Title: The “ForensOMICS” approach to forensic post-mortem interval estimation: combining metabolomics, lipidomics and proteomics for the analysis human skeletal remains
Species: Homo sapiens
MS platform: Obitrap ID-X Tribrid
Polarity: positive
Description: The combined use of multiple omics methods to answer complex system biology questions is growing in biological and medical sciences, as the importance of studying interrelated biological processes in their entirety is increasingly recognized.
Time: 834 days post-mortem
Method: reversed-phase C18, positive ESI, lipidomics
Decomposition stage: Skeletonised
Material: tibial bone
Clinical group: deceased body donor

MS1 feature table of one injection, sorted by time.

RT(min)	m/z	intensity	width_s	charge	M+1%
9.00	608.5618	3.5e5	15	-	-
9.00	832.6899	2.7e5	5	-	-
9.00	1009.7440	2.7e5	51	-	-
9.01	839.7002	3.0e5	7	-	-
9.01	569.5699	2.5e5	4	-	-
9.03	709.5673	4.2e5	5	1	72
9.03	756.6348	4.1e5	5	1	57
9.03	795.6109	2.9e5	8	1	73
9.04	790.6550	5.3e5	7	-	-
9.04	782.6874	4.3e5	6	1	58
9.04	784.6641	4.0e5	5	-	-
9.04	608.5979	3.2e5	4	-	-
9.04	878.7427	2.6e5	11	1	57
9.05	744.6505	6.2e5	7	1	69
9.05	721.5747	6.0e5	7	1	47
9.07	637.5969	2.6e5	11	-	-
9.08	810.6814	5.6e5	3	1	56
9.09	432.2809	3.6e5	37	-	-
9.09	498.4092	2.8e5	5	-	-
9.09	578.7476	2.6e5	5	-	-
9.10	1168.8501	6.3e5	3	-	-
9.10	921.6907	3.4e5	7	-	-
9.10	746.5266	3.1e5	17	-	-
9.10	627.4361	3.1e5	3	-	-
9.10	771.6390	3.0e5	6	-	-
9.10	666.4658	2.7e5	3	-	-
9.10	656.6193	2.7e5	5	-	-
9.10	704.5430	2.5e5	7	-	-
9.11	632.5765	6.8e5	6	1	55
9.11	591.5348	4.4e5	12	-	-
9.11	569.4333	3.0e5	6	-	-
9.11	395.3570	2.6e5	13	-	-
9.12	531.4777	4.6e5	4	-	-
9.12	668.6343	2.3e5	4	-	-
9.13	419.3526	3.6e5	5	-	-
9.13	553.5195	3.0e5	5	-	-
9.15	924.7856	5.9e5	14	-	-
9.15	612.5563	4.3e5	6	1	41
9.15	583.4101	3.0e5	10	-	-
9.15	758.6864	2.8e5	5	1	71
